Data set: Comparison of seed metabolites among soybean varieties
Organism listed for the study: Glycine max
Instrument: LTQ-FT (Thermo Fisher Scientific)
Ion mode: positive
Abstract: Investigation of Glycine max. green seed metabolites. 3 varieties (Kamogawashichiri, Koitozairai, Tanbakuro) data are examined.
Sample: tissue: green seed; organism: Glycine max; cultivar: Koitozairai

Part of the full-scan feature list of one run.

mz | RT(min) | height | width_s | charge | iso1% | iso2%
376.011 | 45.88 | 9.4e2 | 55 | - | - | -
1118.778 | 45.93 | 3.2e3 | 126 | - | - | -
1120.695 | 45.93 | 1.7e3 | 49 | - | - | -
1494.685 | 45.93 | 1.5e3 | 30 | - | - | -
377.034 | 45.93 | 1.3e3 | 35 | - | - | -
561.819 | 45.93 | 1.2e3 | 27 | - | - | -
1101.872 | 45.93 | 9.5e2 | 30 | - | - | -
780.558 | 45.97 | 9.2e2 | 65 | - | - | -
933.634 | 46.02 | 2.2e3 | 60 | - | - | -
550.829 | 46.02 | 9.5e2 | 44 | - | - | -
685.514 | 46.02 | 7.4e2 | 27 | - | - | -
1124.765 | 46.06 | 1.7e3 | 124 | - | - | -
685.448 | 46.06 | 1.2e3 | 101 | - | - | -
1123.824 | 46.06 | 1.1e3 | 77 | - | - | -
236.180 | 46.06 | 9.2e2 | 87 | - | - | -
702.474 | 46.06 | 7.8e2 | 57 | - | - | -
778.582 | 46.11 | 2.0e3 | 172 | - | - | -
779.501 | 46.11 | 1.4e3 | 157 | - | - | -
559.342 | 46.11 | 1.4e3 | 73 | - | - | -
378.050 | 46.11 | 1.1e3 | 35 | - | - | -
1118.578 | 46.11 | 1.1e3 | 27 | - | - | -
778.455 | 46.15 | 1.6e3 | 49 | - | - | -
609.265 | 46.15 | 1.5e3 | 178 | - | - | -
778.515 | 46.15 | 1.5e3 | 77 | - | - | -
1119.816 | 46.15 | 1.5e3 | 76 | - | - | -
778.478 | 46.15 | 1.3e3 | 139 | - | - | -
1140.569 | 46.15 | 1.3e3 | 38 | - | - | -
304.641 | 46.15 | 1.2e3 | 60 | - | - | -
1132.615 | 46.15 | 8.3e2 | 16 | - | - | -
753.553 | 46.20 | 4.0e3 | 60 | 1 | 70 | -
1133.709 | 46.24 | 1.6e3 | 82 | - | - | -
189.015 | 46.24 | 1.1e3 | 30 | - | - | -
932.630 | 46.29 | 4.5e3 | 55 | - | - | -
591.498 | 46.29 | 3.4e3 | 49 | - | - | -
609.295 | 46.29 | 2.4e3 | 19 | - | - | -
574.491 | 46.34 | 1.4e3 | 33 | - | - | -
117.589 | 46.34 | 9.8e2 | 71 | - | - | -
591.474 | 46.34 | 8.6e2 | 22 | - | - | -
685.417 | 46.34 | 7.3e2 | 27 | - | - | -
1132.709 | 46.38 | 2.3e3 | 25 | - | - | -
376.019 | 46.38 | 2.3e3 | 65 | - | - | -
695.466 | 46.38 | 1.2e3 | 55 | - | - | -
754.522 | 46.38 | 1.1e3 | 16 | - | - | -
1119.603 | 46.38 | 9.5e2 | 82 | - | - | -
378.038 | 46.43 | 4.0e3 | 41 | 1 | 16 | -
378.016 | 46.43 | 2.6e3 | 35 | - | - | -
378.029 | 46.43 | 2.0e3 | 312 | - | - | -
1118.642 | 46.43 | 1.6e3 | 27 | - | - | -
745.487 | 46.43 | 1.1e3 | 50 | - | - | -
754.473 | 46.43 | 1.0e3 | 22 | - | - | -
778.564 | 46.47 | 2.3e3 | 99 | - | - | -
780.545 | 46.47 | 2.2e3 | 63 | - | - | -
378.010 | 46.47 | 8.6e2 | 60 | - | - | -
379.029 | 46.52 | 9.6e2 | 79 | - | - | -
1132.567 | 46.52 | 9.5e2 | 70 | - | - | -
810.960 | 46.52 | 8.6e2 | 39 | - | - | -
378.016 | 46.56 | 2.6e3 | 60 | - | - | -
378.029 | 46.56 | 2.1e3 | 96 | - | - | -
932.648 | 46.56 | 1.1e3 | 16 | - | - | -
779.459 | 46.56 | 8.9e2 | 90 | - | - | -
377.041 | 46.61 | 2.8e3 | 68 | - | - | -
1102.835 | 46.61 | 8.2e2 | 74 | - | - | -
1118.902 | 46.61 | 8.1e2 | 22 | - | - | -
377.042 | 46.70 | 2.0e3 | 14 | - | - | -
117.590 | 46.70 | 1.0e3 | 69 | - | - | -
779.572 | 46.70 | 9.6e2 | 114 | - | - | -
727.454 | 46.70 | 8.3e2 | 19 | - | - | -
871.519 | 46.70 | 8.2e2 | 16 | - | - | -
506.254 | 46.74 | 1.2e3 | 11 | - | - | -
559.342 | 46.74 | 1.1e3 | 39 | - | - | -
377.033 | 46.74 | 9.0e2 | 130 | - | - | -
864.259 | 46.79 | 1.8e3 | 11 | - | - | -
712.572 | 46.79 | 8.8e2 | 36 | - | - | -
727.510 | 46.88 | 1.3e3 | 82 | - | - | -
1118.862 | 46.88 | 1.3e3 | 143 | - | - | -
833.518 | 46.88 | 8.3e2 | 22 | - | - | -
376.019 | 46.92 | 2.7e3 | 33 | 1 | 33 | -
1119.602 | 46.92 | 1.0e3 | 33 | - | - | -
1134.709 | 46.97 | 1.0e3 | 36 | - | - | -
810.371 | 47.02 | 1.8e3 | 46 | 1 | 61 | -
712.557 | 47.02 | 1.3e3 | 28 | - | - | -
626.279 | 47.02 | 1.1e3 | 30 | - | - | -
1119.831 | 47.02 | 1.1e3 | 46 | - | - | -
1141.712 | 47.02 | 7.8e2 | 30 | - | - | -
1133.836 | 47.07 | 1.2e3 | 223 | - | - | -
779.516 | 47.07 | 8.8e2 | 49 | - | - | -
378.039 | 47.11 | 4.0e3 | 29 | - | - | -
1120.756 | 47.11 | 1.9e3 | 32 | - | - | -
308.001 | 47.11 | 1.4e3 | 96 | - | - | -
713.505 | 47.11 | 1.4e3 | 33 | - | - | -
1125.746 | 47.11 | 1.2e3 | 22 | - | - | -
376.013 | 47.11 | 9.5e2 | 44 | - | - | -
1132.878 | 47.11 | 9.2e2 | 20 | - | - | -
609.228 | 47.11 | 8.1e2 | 14 | - | - | -
1101.751 | 47.16 | 3.0e3 | 305 | - | - | -
1123.761 | 47.16 | 1.8e3 | 139 | - | - | -
617.515 | 47.16 | 1.5e3 | 30 | - | - | -
610.259 | 47.16 | 1.2e3 | 73 | - | - | -
959.650 | 47.16 | 1.1e3 | 17 | - | - | -
745.541 | 47.16 | 7.2e2 | 14 | - | - | -
